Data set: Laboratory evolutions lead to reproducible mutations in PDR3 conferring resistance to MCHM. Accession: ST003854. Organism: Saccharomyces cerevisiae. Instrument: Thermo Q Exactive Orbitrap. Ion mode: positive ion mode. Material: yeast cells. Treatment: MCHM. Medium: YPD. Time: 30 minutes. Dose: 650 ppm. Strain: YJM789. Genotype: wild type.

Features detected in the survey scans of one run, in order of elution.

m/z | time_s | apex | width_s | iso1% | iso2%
252.109 | 75 | 3.3e5 | 3 | - | -
552.296 | 75 | 3.3e5 | 6 | 38 | -
139.089 | 75 | 3.2e5 | 5 | - | -
77.039 | 75 | 2.7e5 | 6 | - | -
189.980 | 75 | 1.8e5 | 13 | - | -
212.103 | 75 | 1.8e5 | 6 | - | -
224.012 | 75 | 1.7e5 | 12 | - | -
149.024 | 75 | 1.6e5 | 12 | - | -
106.951 | 75 | 1.4e5 | 8 | - | -
200.238 | 75 | 1.2e5 | 7 | - | -
437.193 | 75 | 1.0e5 | 9 | - | -
72.045 | 75 | 8.8e4 | 5 | - | -
198.160 | 75 | 8.1e4 | 4 | - | -
75.101 | 76 | 1.2e6 | 16 | - | -
255.170 | 76 | 4.2e5 | 8 | - | -
90.977 | 76 | 3.2e5 | 14 | - | -
117.139 | 76 | 2.7e5 | 22 | - | -
404.256 | 76 | 2.3e5 | 3 | - | -
140.082 | 76 | 1.6e5 | 12 | - | -
156.991 | 76 | 1.5e5 | 17 | - | -
456.368 | 76 | 1.4e5 | 4 | - | -
144.957 | 76 | 1.3e5 | 14 | - | -
83.051 | 76 | 1.3e5 | 21 | - | -
264.113 | 76 | 1.2e5 | 9 | - | -
275.278 | 76 | 1.1e5 | 9 | - | -
134.118 | 76 | 1.1e5 | 8 | - | -
132.081 | 76 | 1.0e5 | 3 | - | -
225.035 | 76 | 1.0e5 | 5 | - | -
119.127 | 76 | 9.6e4 | 6 | - | -
274.104 | 77 | 1.5e6 | 3 | - | -
302.099 | 77 | 7.7e5 | 4 | - | -
191.151 | 77 | 4.1e5 | 10 | - | -
83.072 | 77 | 2.2e5 | 9 | - | -
307.122 | 77 | 1.5e5 | 5 | - | -
305.136 | 77 | 1.5e5 | 18 | - | -
330.337 | 77 | 1.5e5 | 17 | - | -
289.154 | 77 | 1.5e5 | 39 | - | -
123.092 | 77 | 1.3e5 | 7 | - | -
199.181 | 77 | 1.1e5 | 15 | - | -
155.107 | 77 | 8.8e4 | 12 | - | -
58.066 | 78 | 2.0e6 | 7 | - | -
126.055 | 78 | 1.1e6 | 10 | - | -
70.066 | 78 | 9.7e5 | 12 | - | -
259.006 | 78 | 7.0e5 | 3 | - | -
149.071 | 78 | 3.8e5 | 10 | - | -
344.182 | 78 | 2.3e5 | 4 | - | -
286.176 | 78 | 2.0e5 | 3 | - | -
116.144 | 78 | 1.4e5 | 15 | - | -
61.049 | 78 | 1.2e5 | 4 | - | -
131.163 | 78 | 1.1e5 | 12 | - | -
470.225 | 78 | 2.2e6 | 4 | 22 | -
100.113 | 78 | 1.9e6 | 10 | 6 | -
171.186 | 78 | 1.4e6 | 9 | 10 | -
145.076 | 78 | 4.6e5 | 5 | - | -
492.207 | 78 | 4.4e5 | 3 | - | -
229.093 | 78 | 4.3e5 | 3 | - | -
319.259 | 78 | 3.7e5 | 6 | - | -
262.038 | 78 | 3.6e5 | 5 | - | -
110.522 | 78 | 3.4e5 | 3 | - | -
318.301 | 78 | 2.7e5 | 9 | - | -
391.284 | 78 | 2.1e5 | 18 | - | -
191.176 | 78 | 2.0e5 | 6 | - | -
169.170 | 78 | 1.7e5 | 19 | - | -
83.071 | 78 | 1.7e5 | 20 | - | -
131.095 | 78 | 1.5e5 | 6 | - | -
141.139 | 78 | 1.5e5 | 16 | - | -
176.140 | 78 | 1.3e5 | 6 | - | -
246.243 | 78 | 1.3e5 | 14 | - | -
371.156 | 79 | 1.9e6 | 4 | - | -
219.207 | 79 | 9.8e5 | 5 | - | -
56.050 | 79 | 6.2e5 | 15 | - | -
393.139 | 79 | 3.2e5 | 4 | - | -
221.186 | 79 | 3.0e5 | 7 | - | -
248.174 | 79 | 2.2e5 | 8 | - | -
61.042 | 79 | 1.9e5 | 6 | - | -
289.163 | 79 | 1.8e5 | 19 | - | -
233.079 | 79 | 1.1e5 | 9 | - | -
83.083 | 79 | 1.0e5 | 4 | - | -
177.135 | 80 | 8.1e5 | 8 | - | -
127.098 | 80 | 3.9e5 | 18 | - | -
245.161 | 80 | 3.9e5 | 8 | - | -
160.026 | 80 | 3.1e5 | 8 | - | -
235.202 | 80 | 2.9e5 | 7 | - | -
160.524 | 80 | 2.8e5 | 13 | - | -
125.071 | 80 | 1.6e5 | 14 | - | -
118.068 | 81 | 1.4e6 | 5 | - | -
118.105 | 81 | 1.0e6 | 7 | - | -
385.183 | 81 | 8.3e5 | 4 | - | -
302.171 | 81 | 7.0e5 | 4 | - | -
134.045 | 81 | 5.9e5 | 20 | - | -
89.507 | 81 | 5.8e5 | 11 | - | -
130.534 | 81 | 5.8e5 | 13 | - | -
154.990 | 81 | 4.4e5 | 14 | - | -
272.161 | 81 | 2.4e5 | 7 | - | -
172.957 | 81 | 2.1e5 | 22 | - | -
161.023 | 81 | 1.3e5 | 7 | - | -
263.139 | 82 | 1.7e6 | 3 | 17 | -
279.171 | 82 | 1.3e6 | 4 | - | -
307.033 | 82 | 1.2e6 | 4 | - | -
395.203 | 82 | 1.2e6 | 4 | - | -
243.109 | 82 | 6.6e5 | 3 | - | -
98.985 | 82 | 5.9e5 | 15 | - | -
98.513 | 82 | 5.9e5 | 7 | - | -
113.518 | 82 | 5.5e5 | 14 | - | -
198.098 | 82 | 5.4e5 | 2 | - | -
180.539 | 82 | 4.9e5 | 5 | - | -
109.023 | 82 | 4.0e5 | 10 | - | -
181.095 | 82 | 3.9e5 | 5 | - | -
114.517 | 82 | 3.6e5 | 9 | - | -
215.150 | 82 | 3.6e5 | 13 | - | -
324.059 | 82 | 3.4e5 | 3 | - | -
159.026 | 82 | 3.1e5 | 8 | - | -
179.539 | 82 | 2.2e5 | 6 | - | -
213.983 | 82 | 2.1e5 | 7 | - | -
262.188 | 82 | 1.8e5 | 8 | - | -
141.066 | 82 | 1.8e5 | 6 | - | -
185.989 | 82 | 1.5e5 | 3 | - | -
229.166 | 82 | 2.0e6 | 10 | - | -
381.187 | 82 | 1.7e6 | 4 | 24 | -
289.140 | 82 | 6.9e5 | 3 | - | -
469.204 | 82 | 3.1e5 | 3 | - | -
84.045 | 82 | 2.1e5 | 6 | - | -
171.077 | 82 | 1.8e5 | 14 | - | -
181.537 | 82 | 1.5e5 | 6 | - | -
319.060 | 83 | 2.2e6 | 3 | - | -
83.059 | 83 | 8.7e5 | 13 | - | -
299.161 | 83 | 7.6e5 | 3 | - | -
329.182 | 83 | 7.3e5 | 3 | - | -
244.177 | 83 | 7.3e5 | 6 | - | -
236.163 | 83 | 6.3e5 | 4 | - | -
110.522 | 83 | 5.8e5 | 6 | - | -
279.192 | 83 | 3.7e5 | 3 | - | -
156.055 | 83 | 2.8e5 | 4 | - | -
258.145 | 83 | 2.6e5 | 5 | - | -
210.113 | 83 | 2.0e5 | 7 | - | -
88.040 | 83 | 1.5e5 | 6 | - | -
158.060 | 84 | 6.2e5 | 10 | - | -
365.192 | 84 | 5.1e5 | 2 | - | -
118.072 | 84 | 5.0e5 | 6 | - | -
274.140 | 84 | 4.9e5 | 6 | - | -
72.082 | 84 | 4.7e5 | 3 | - | -
306.081 | 85 | 1.6e6 | 3 | - | -
103.054 | 85 | 1.5e6 | 4 | - | -
322.055 | 85 | 1.3e6 | 5 | - | -
318.181 | 85 | 5.1e5 | 4 | - | -
155.082 | 85 | 4.8e5 | 14 | - | -
349.161 | 85 | 4.3e5 | 3 | - | -
186.088 | 85 | 3.4e5 | 3 | - | -
330.239 | 85 | 3.3e5 | 3 | - | -
267.145 | 85 | 2.5e5 | 8 | - | -
537.171 | 86 | 1.6e6 | 3 | - | -
367.171 | 86 | 1.5e6 | 5 | - | -
408.198 | 86 | 1.4e6 | 3 | - | -
132.079 | 86 | 1.3e6 | 6 | - | -
145.050 | 86 | 1.2e6 | 2 | - | -
204.087 | 86 | 1.1e6 | 3 | - | -
85.029 | 86 | 7.0e5 | 2 | - | -
127.039 | 86 | 5.7e5 | 2 | - | -
163.061 | 86 | 5.0e5 | 2 | - | -
125.082 | 86 | 3.4e5 | 11 | - | -
175.087 | 86 | 9.7e5 | 6 | - | -
157.076 | 86 | 8.1e5 | 3 | - | -
55.018 | 86 | 3.6e5 | 2 | - | -
107.050 | 87 | 2.1e6 | 3 | - | -
77.039 | 87 | 2.0e6 | 3 | - | -
160.037 | 87 | 1.4e6 | 5 | - | -
91.055 | 87 | 1.4e6 | 4 | - | -
328.223 | 87 | 1.3e6 | 4 | - | -
75.032 | 87 | 1.2e6 | 4 | - | -
57.022 | 87 | 9.8e5 | 3 | - | -
73.029 | 87 | 8.6e5 | 2 | - | -
93.071 | 87 | 7.1e5 | 2 | - | -
79.055 | 87 | 6.4e5 | 3 | - | -
174.039 | 87 | 5.9e5 | 3 | - | -
385.161 | 87 | 5.8e5 | 5 | - | -
87.094 | 87 | 5.1e5 | 4 | - | -
148.076 | 87 | 4.2e5 | 3 | - | -
373.158 | 87 | 3.6e5 | 5 | - | -
287.172 | 87 | 2.7e5 | 4 | - | -
126.022 | 88 | 1.5e6 | 2 | - | -
55.055 | 88 | 8.5e5 | 4 | - | -
398.266 | 88 | 5.8e5 | 3 | - | -
74.024 | 88 | 5.6e5 | 7 | - | -
244.129 | 88 | 4.0e5 | 6 | - | -
91.382 | 88 | 3.7e5 | 5 | - | -
82.066 | 88 | 3.5e5 | 3 | - | -
73.066 | 88 | 2.2e5 | 7 | - | -
69.071 | 89 | 1.9e6 | 4 | - | -
146.060 | 89 | 1.9e6 | 3 | - | -
190.013 | 89 | 1.8e6 | 4 | - | -
115.076 | 89 | 6.0e5 | 6 | - | -
249.061 | 89 | 5.8e5 | 2 | - | -
234.149 | 89 | 4.7e5 | 4 | - | -
69.034 | 89 | 2.6e5 | 7 | - | -
295.165 | 90 | 1.9e6 | 3 | - | -
209.092 | 90 | 1.3e6 | 3 | - | -
130.065 | 90 | 7.0e5 | 4 | - | -
171.186 | 90 | 6.1e5 | 11 | - | -
184.986 | 90 | 4.4e5 | 3 | - | -
213.124 | 90 | 2.1e6 | 2 | - | -
